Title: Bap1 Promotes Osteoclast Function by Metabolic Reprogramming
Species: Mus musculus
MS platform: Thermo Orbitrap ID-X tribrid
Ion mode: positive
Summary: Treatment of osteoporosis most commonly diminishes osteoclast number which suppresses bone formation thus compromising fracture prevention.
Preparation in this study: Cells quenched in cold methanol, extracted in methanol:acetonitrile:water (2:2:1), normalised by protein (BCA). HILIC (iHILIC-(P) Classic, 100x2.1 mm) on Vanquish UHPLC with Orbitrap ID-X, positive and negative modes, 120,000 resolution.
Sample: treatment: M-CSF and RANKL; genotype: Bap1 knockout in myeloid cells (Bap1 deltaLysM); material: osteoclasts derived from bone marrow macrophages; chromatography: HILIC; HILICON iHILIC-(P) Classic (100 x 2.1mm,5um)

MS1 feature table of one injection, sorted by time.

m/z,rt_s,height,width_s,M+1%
506.014,427,2.6e4,11,-
152.057,427,2.1e4,13,-
290.269,427,2.1e4,330,-
368.524,427,2.0e4,9,-
118.065,427,1.9e4,52,-
465.993,427,1.9e4,9,-
134.071,427,1.6e4,337,-
290.146,427,1.3e4,11,-
115.075,427,9.8e3,65,-
137.096,427,9.7e3,111,-
338.342,427,8.7e3,83,-
454.033,427,8.4e3,9,-
244.166,427,7.6e3,11,-
212.101,427,7.4e3,48,-
105.070,427,6.9e3,70,-
102.128,429,1.3e5,11,-
322.070,429,7.4e4,9,-
552.283,429,2.1e4,13,68
339.097,429,1.6e4,7,-
111.067,429,1.4e4,65,-
414.161,429,1.4e4,7,-
180.149,429,1.2e4,11,-
170.165,429,1.2e4,11,-
472.001,429,8.9e3,7,-
141.139,429,7.8e3,13,-
241.155,429,7.0e3,54,-
171.113,430,1.1e5,31,-
663.326,430,3.7e4,9,68
191.066,430,2.9e4,11,-
88.076,430,2.8e4,16,-
228.196,430,2.3e4,72,-
110.096,430,2.2e4,15,-
307.122,430,1.2e4,11,-
132.066,430,1.0e4,125,-
376.092,430,8.9e3,7,-
125.082,430,7.6e3,43,-
301.187,432,2.0e4,9,-
234.145,432,1.7e4,9,-
468.122,432,1.2e4,9,-
107.090,432,1.0e4,15,-
175.119,432,9.3e3,8,-
126.077,432,7.7e3,40,-
522.203,434,5.4e4,15,21
268.103,434,2.7e4,13,-
338.076,434,2.6e4,9,-
612.817,434,2.0e4,11,56
451.167,434,1.7e4,11,-
151.096,434,1.2e4,42,-
378.097,434,1.1e4,8,-
154.061,434,9.4e3,59,-
135.067,434,6.6e3,60,-
155.107,434,4.3e3,11,-
146.980,436,1.4e5,54,-
216.171,436,1.3e5,15,13
86.096,436,3.5e4,24,-
234.077,436,3.3e4,41,-
262.140,436,2.7e4,11,-
190.119,436,2.2e4,9,-
346.041,436,2.2e4,8,-
174.077,436,1.5e4,198,-
653.111,436,1.2e4,9,-
325.113,436,1.1e4,11,-
611.090,436,1.0e4,11,-
527.158,436,9.6e3,9,-
85.076,436,8.3e3,65,-
104.071,438,7.6e4,67,-
148.060,438,6.2e4,38,-
349.183,438,1.9e4,8,-
506.283,438,1.6e4,13,-
439.893,438,1.3e4,8,-
304.162,438,1.1e4,11,-
351.711,438,1.1e4,11,-
310.113,438,9.7e3,9,-
641.313,438,8.2e3,9,-
257.150,438,7.0e3,52,-
133.075,438,6.1e3,17,-
204.123,438,4.9e3,11,-
532.187,440,4.6e4,8,23
455.090,440,4.6e4,9,-
296.098,440,3.3e4,11,-
223.075,440,2.8e4,8,-
484.117,440,2.4e4,9,-
243.026,440,1.9e4,9,-
261.037,440,1.4e4,8,-
219.005,440,1.4e4,9,-
423.233,440,1.2e4,11,-
283.019,440,1.2e4,15,-
329.157,440,1.1e4,17,-
554.078,440,8.0e3,9,-
344.228,440,4.3e3,11,-
123.055,442,1.2e5,9,-
171.113,442,1.2e5,15,-
142.086,442,7.5e4,11,-
631.149,442,7.3e4,9,30
338.065,442,5.2e4,9,-
321.177,442,3.6e4,9,-
658.022,442,2.5e4,9,95
298.097,442,2.3e4,40,-
303.048,442,1.9e4,8,-
467.247,442,1.3e4,11,-
232.140,442,1.2e4,13,-
369.225,442,1.2e4,9,-
708.256,442,8.8e3,23,-
152.107,442,7.9e3,80,-
144.102,442,7.0e3,21,-
138.103,442,7.0e3,9,-
199.180,442,6.9e3,21,-
273.037,442,6.4e3,9,-
108.081,442,6.2e3,23,-
589.044,444,9.5e4,9,14
545.275,444,3.1e4,9,61
173.479,444,3.0e4,15,-
195.123,444,1.6e4,129,-
125.107,444,1.4e4,86,-
611.026,444,1.2e4,13,-
120.081,444,1.1e4,69,-
262.151,444,9.7e3,11,-
284.658,444,8.1e3,11,-
485.101,444,7.9e3,8,-
346.125,444,6.6e3,13,-
195.138,444,4.9e3,24,-
567.062,445,8.5e4,9,-
422.036,445,7.8e4,9,-
363.853,445,3.5e4,9,69
651.096,445,2.6e4,9,-
358.221,445,2.5e4,11,-
668.202,445,2.5e4,7,-
334.604,445,2.4e4,9,-
248.113,445,1.6e4,7,-
250.093,445,1.6e4,11,-
365.207,445,1.5e4,23,-
398.068,445,1.3e4,7,-
495.220,445,1.3e4,9,-
473.265,445,1.0e4,36,-
122.081,445,9.8e3,50,-
219.134,445,8.1e3,13,-
131.082,445,7.3e3,53,-
186.112,445,5.7e3,17,-
115.087,447,9.6e4,9,7
287.146,447,3.5e4,11,-
432.238,447,1.4e4,38,-
574.298,447,8.7e3,13,-
102.129,447,7.4e3,13,-
291.130,449,7.0e4,9,-
204.134,449,3.9e4,13,-
365.062,449,3.6e4,9,-
366.096,449,2.4e4,9,-
147.113,449,2.0e4,13,-
566.354,449,1.6e4,13,74
153.041,449,1.0e4,7,-
298.137,449,9.7e3,11,-
188.128,449,7.8e3,39,-
100.039,449,7.1e3,154,-
126.103,449,4.9e3,17,-
386.047,451,1.3e5,11,12
727.123,451,8.0e4,9,-
605.388,451,2.6e4,9,-
442.043,451,1.3e4,9,-
402.021,451,1.2e4,7,-
474.275,451,1.2e4,15,93
284.122,451,9.7e3,28,-
645.411,451,9.2e3,15,-
177.096,451,7.9e3,32,-
163.098,451,7.8e3,39,-
180.138,451,7.5e3,30,-
150.091,451,7.0e3,26,-
417.240,453,2.4e4,9,-
408.029,453,1.9e4,7,-
383.218,453,1.2e4,72,-
488.806,453,8.7e3,15,-
552.772,453,7.0e3,7,-
497.259,455,1.8e4,11,-
515.111,455,1.2e4,8,-
121.101,455,8.0e3,88,-
145.097,455,7.7e3,53,-
164.107,455,7.1e3,34,-
250.051,455,6.6e3,15,-
115.087,457,1.2e5,9,-
226.180,457,2.0e4,76,-
920.345,457,2.0e4,8,-
190.107,457,1.5e4,67,-
447.242,457,1.5e4,15,34
442.147,457,1.4e4,8,-
323.156,457,1.2e4,9,-
538.083,457,1.2e4,9,-
464.235,457,1.2e4,8,-
444.380,457,9.5e3,38,-
141.066,457,9.2e3,26,-
101.060,457,8.7e3,39,-
179.093,457,8.5e3,21,-
87.055,457,6.0e3,19,-
168.065,457,5.7e3,13,-
126.077,457,5.5e3,23,-
403.233,457,4.5e3,9,-
213.095,457,4.5e3,26,-
119.060,457,3.9e3,15,-
449.077,459,6.4e4,9,18
486.298,459,3.9e4,9,39
261.037,459,3.0e4,9,-
272.043,459,1.7e4,13,-
106.053,459,1.7e4,63,-
98.984,459,1.6e4,9,-
298.053,459,1.6e4,9,-
225.016,459,1.5e4,9,-
415.212,459,1.5e4,9,-
243.026,459,1.4e4,9,-
243.074,459,1.3e4,17,-
283.019,459,1.3e4,9,-
389.068,459,7.8e3,8,-
127.050,459,7.2e3,23,-
147.984,459,6.7e3,30,-
471.059,459,6.6e3,9,-
146.118,459,6.0e3,36,-
168.077,459,5.6e3,19,-
138.091,460,1.7e5,74,-
426.991,460,1.1e5,9,9
171.113,460,1.0e5,74,-
123.080,460,4.7e4,341,-
111.092,460,3.4e4,21,-
137.082,460,2.5e4,218,-
448.973,460,2.1e4,9,-
588.074,460,1.8e4,9,-
128.118,460,1.7e4,17,-
97.028,460,1.7e4,8,-
831.097,460,1.7e4,8,-
126.066,460,1.4e4,314,-
154.123,460,1.0e4,100,-
108.068,460,1.0e4,43,-
244.191,460,8.6e3,38,-
680.480,460,8.6e3,38,-
100.051,460,8.4e3,39,-
315.076,460,7.4e3,34,-
143.118,460,6.8e3,23,-
309.138,460,5.5e3,9,-
141.102,460,5.2e3,21,-
814.328,460,5.1e3,13,-
667.229,460,4.7e3,9,-
119.086,460,4.5e3,23,-
123.055,462,1.4e5,61,-
176.093,462,6.3e4,275,-
277.103,462,5.9e4,9,-
138.066,462,1.3e4,196,-
391.182,462,9.6e3,8,-
137.071,462,8.2e3,41,-
140.082,462,7.3e3,63,-
203.184,462,6.0e3,11,-
183.102,462,5.6e3,17,-
405.199,462,5.0e3,15,-
263.087,464,1.1e5,9,10
302.054,464,7.9e4,11,-
327.597,464,7.8e4,9,22
124.087,464,7.6e4,67,-
200.176,464,7.4e4,17,10
101.107,464,2.7e4,13,-
333.086,464,1.2e4,90,-
295.150,464,1.2e4,11,-
895.362,464,1.0e4,15,-
462.790,464,1.0e4,11,-
320.109,464,7.1e3,9,-
133.097,464,6.1e3,19,-
109.065,464,6.0e3,24,-
149.071,464,5.3e3,17,-
683.137,466,5.4e4,13,44
192.050,466,1.7e4,8,-
268.048,466,1.1e4,8,-
123.092,466,1.0e4,84,-
519.315,466,9.2e3,11,-
353.155,466,9.1e3,9,-
494.295,466,7.0e3,8,-
445.738,468,4.0e4,11,39
682.887,468,3.9e4,17,79
205.118,468,2.3e4,11,-
510.194,468,2.2e4,21,58
887.335,468,2.0e4,13,31
910.180,468,1.3e4,9,93
510.801,468,1.3e4,9,-
233.124,468,1.2e4,8,-
522.274,468,1.2e4,13,-
169.086,468,7.1e3,38,-
97.040,468,5.4e3,8,-
249.072,470,4.7e4,9,-
505.257,470,3.5e4,9,57
136.076,470,9.8e3,75,-
113.107,470,8.9e3,60,-
133.063,470,8.4e3,9,-
108.056,470,7.6e3,65,-
529.127,470,6.5e3,8,-
570.999,472,1.0e5,11,23
104.107,472,1.0e5,7,-
529.985,472,9.1e4,11,-
589.010,472,4.7e4,11,27
123.040,472,2.4e4,13,-
551.954,472,2.1e4,7,-
546.999,472,2.1e4,9,-
97.991,472,1.9e4,11,-
139.018,472,1.5e4,11,-
567.970,472,1.3e4,9,-
545.950,472,9.4e3,13,-
100.024,472,6.2e3,11,-
139.075,472,4.4e3,15,-
340.081,474,1.1e5,11,11
652.171,474,3.3e4,9,-
627.940,474,3.0e4,9,-
337.172,474,1.3e4,9,-
305.146,474,1.2e4,11,-
319.161,474,1.0e4,7,-
238.038,474,9.5e3,9,-
146.081,474,8.4e3,51,-
234.206,474,6.6e3,32,-
214.099,474,5.4e3,11,-
948.213,476,1.3e5,11,92
947.963,476,8.5e4,8,128
715.652,476,2.9e4,8,-
173.479,476,2.9e4,21,-
327.724,476,1.7e4,21,-
300.278,476,1.2e4,13,-
115.123,476,1.2e4,44,-
343.737,476,1.1e4,15,-
141.113,476,9.0e3,11,-
151.061,476,7.4e3,45,-
215.139,476,7.2e3,30,-
834.424,476,6.3e3,8,-
88.113,476,5.3e3,7,-
484.277,477,4.5e4,11,26
684.256,477,2.5e4,11,-
834.759,477,1.9e4,17,-
758.973,477,1.4e4,11,-
453.129,477,1.3e4,8,-
715.508,477,1.2e4,8,-
715.794,477,1.1e4,22,-
133.063,477,1.0e4,18,-
590.090,479,5.9e4,9,-
84.081,479,4.2e4,24,-
444.032,479,3.0e4,11,-
155.118,479,2.2e4,15,-
575.888,479,2.0e4,11,-
110.096,479,1.8e4,29,-
212.128,479,6.1e3,39,-
290.146,481,8.2e4,11,-
105.104,481,6.3e4,13,-
706.369,481,4.5e4,7,-
618.074,481,3.7e4,13,-
259.093,481,2.7e4,7,-
168.150,481,2.1e4,13,-
426.008,481,2.1e4,8,-
575.602,481,1.8e4,13,-
104.112,481,1.8e4,13,-
169.134,481,1.7e4,16,-
157.133,481,1.1e4,9,-
89.115,481,9.8e3,27,-
148.087,481,9.3e3,99,-
262.140,483,4.6e4,15,-
706.082,483,3.7e4,14,-
277.103,483,3.6e4,9,-
777.883,483,3.2e4,14,58
778.135,483,2.8e4,9,-
823.596,483,2.4e4,14,118
796.907,483,2.2e4,11,78
513.080,483,1.8e4,6,-
714.077,483,1.8e4,7,-
693.197,483,1.5e4,7,-
832.419,483,1.1e4,16,-
706.512,483,9.3e3,9,-
104.122,483,9.0e3,9,-
213.095,483,7.7e3,17,-
70.065,483,7.0e3,20,-
104.111,485,6.4e4,7,-
173.478,485,5.6e4,16,-
263.087,485,5.5e4,9,-
706.227,485,4.9e4,7,-
711.127,485,4.4e4,7,20
705.939,485,4.1e4,7,-
617.948,485,3.1e4,13,-
618.199,485,2.4e4,11,-
823.428,485,2.3e4,16,115
517.603,485,1.9e4,9,-
309.166,485,1.7e4,12,-
104.114,485,1.7e4,12,-
104.098,485,1.6e4,11,-
104.075,485,1.3e4,13,-
104.101,485,1.3e4,20,-
104.114,485,1.2e4,12,-
617.823,485,1.0e4,18,-
291.082,485,1.0e4,10,-
584.351,485,1.0e4,7,-
245.077,487,3.8e4,10,-
621.310,487,2.3e4,9,67
308.081,487,1.9e4,10,-
426.264,487,1.7e4,11,-
919.735,487,1.7e4,7,-
713.933,487,1.6e4,14,-
249.072,488,1.2e5,10,-
484.117,488,6.0e4,9,-
68.240,488,5.2e4,9,-
68.241,488,4.8e4,9,-
919.234,488,3.5e4,9,-
575.745,488,2.7e4,12,-
428.037,488,2.7e4,16,-
669.080,488,2.6e4,9,-
478.773,488,2.1e4,16,78
